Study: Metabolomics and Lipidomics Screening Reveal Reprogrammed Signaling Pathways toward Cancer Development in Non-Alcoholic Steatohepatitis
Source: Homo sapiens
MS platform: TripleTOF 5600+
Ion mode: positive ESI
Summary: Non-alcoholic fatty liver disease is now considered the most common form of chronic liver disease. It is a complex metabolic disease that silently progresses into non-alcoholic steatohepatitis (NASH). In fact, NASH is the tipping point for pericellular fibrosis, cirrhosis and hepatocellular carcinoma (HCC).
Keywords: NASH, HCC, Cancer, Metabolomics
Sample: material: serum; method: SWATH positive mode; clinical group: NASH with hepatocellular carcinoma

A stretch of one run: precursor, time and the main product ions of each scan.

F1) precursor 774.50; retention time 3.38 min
112.8944  19
281.0550  38
466.8419  32
467.3914  18
521.8055  19
630.7084  21
637.7039  43
704.7500  22
719.6917  23
733.5405  23
754.5728  29
758.1995  70
758.2513  23
759.2241  97
759.7255  23
760.2448  100
761.2198  38
762.2187  29
763.2079  21
764.5230  23
766.7036  53
768.6999  35

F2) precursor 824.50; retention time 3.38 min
114.8920  50
340.0407  45
549.4911  76
551.4969  54
735.8908  37
764.7316  56
772.6800  67
790.5969  38
792.7306  46
801.6609  61
804.7080  58
806.8354  35
808.7189  46
810.4107  46
810.5836  46
810.7211  54
812.6838  69
813.5392  100
814.4031  66
816.5791  35
820.4197  85
822.6955  43

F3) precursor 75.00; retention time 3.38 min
50.0131  3
51.0213  7
53.0006  19
53.0384  4
54.0024  3
55.0544  6
56.0495  3
57.0329  3
57.0582  4
58.0642  2
59.0505  100
60.0442  60
60.0798  2
60.9851  2
61.0339  23
65.0385  8
68.0501  4
69.0454  20
73.0654  4

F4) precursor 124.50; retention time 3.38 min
55.0283  25
56.0478  12
58.0638  67
59.0472  12
59.0709  19
65.0372  13
70.0629  19
73.0638  12
77.0375  12
79.0525  13
81.0684  11
82.0377  15
84.0433  36
91.0521  13
92.0225  14
94.0380  22
110.0330  47
114.0642  13
118.0851  48
119.0339  100
120.0231  17
121.0280  14

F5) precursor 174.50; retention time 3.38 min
70.0660  11
91.0545  26
93.0672  17
103.0387  12
107.0856  10
118.0876  11
119.0499  17
123.0451  19
126.0314  13
135.0446  11
136.0768  28
137.0472  39
141.0414  29
149.0249  21
152.0104  26
157.0988  17
159.0274  13
162.1134  50
163.0414  13
165.0553  22
169.0372  100
170.0406  12

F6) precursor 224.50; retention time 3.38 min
69.0699  12
70.0656  12
77.0392  12
111.1165  11
128.0616  11
129.0700  19
142.0859  34
143.0874  13
145.1017  16
149.0235  52
165.0576  18
169.0356  49
177.1276  19
191.0123  20
203.0526  51
203.1439  14
205.1585  100
206.1599  23
207.1709  13
217.1101  12
219.1723  38
220.1819  37

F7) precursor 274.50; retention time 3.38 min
57.0697  2
80.9457  3
96.9200  3
121.0292  5
135.0030  2
137.0440  6
149.0236  100
150.0264  11
159.0266  15
161.0980  3
164.9236  2
169.0364  2
175.1132  2
184.0711  3
201.0482  3
203.0500  2
205.0834  8
206.0885  3
212.9972  4
255.1752  2
258.1093  4
270.2769  3

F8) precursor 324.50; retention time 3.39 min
96.9199  21
133.0825  30
135.0014  53
137.0425  31
142.9358  21
159.0261  100
164.9186  50
171.1115  25
174.9955  99
179.0821  31
180.8946  30
182.0821  21
195.0985  23
196.8664  20
197.9225  47
203.0469  61
212.8413  23
226.0431  26
237.0023  21
266.9380  25
280.9562  24
301.1349  22

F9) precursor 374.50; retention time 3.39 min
73.0451  23
129.0559  6
147.0642  5
149.0213  26
180.8919  4
199.9228  4
203.0529  7
207.0334  5
226.0465  7
250.9671  7
266.9998  62
268.0005  14
268.9983  17
281.0511  11
285.0106  5
341.3096  7
355.0711  100
356.0706  36
357.0710  29
358.0738  6
371.1020  57
372.0995  15

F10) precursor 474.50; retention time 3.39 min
147.0637  25
207.0316  14
221.0825  30
281.0501  13
295.1036  12
324.9803  9
341.0178  79
342.0105  34
343.0156  26
369.1205  30
370.1252  16
429.0853  65
430.0848  33
431.0873  22
432.0868  9
445.1158  100
446.1198  44
447.1148  33
459.1738  18
462.1395  17
463.1417  10
467.1028  11

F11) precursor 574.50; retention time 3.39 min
112.8946  100
150.9718  58
180.8930  51
207.0281  51
221.0852  44
222.0890  44
250.9489  47
313.2764  52
330.8584  43
350.8806  55
355.0646  55
370.1187  45
383.2956  57
466.8293  51
491.2705  52
521.3922  53
549.4783  41
551.7961  41
552.2042  69
552.5046  82
557.1700  41
571.5488  42

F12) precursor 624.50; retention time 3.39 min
73.0473  11
112.8961  16
147.0648  14
221.0875  36
223.0855  8
267.0021  23
267.9987  12
268.9955  10
281.0511  30
355.0701  100
356.0684  31
357.0633  11
400.9769  26
401.9739  11
408.8712  11
414.8382  13
415.0420  15
417.0328  11
610.1844  91
611.1866  67
612.1913  55
613.1826  30
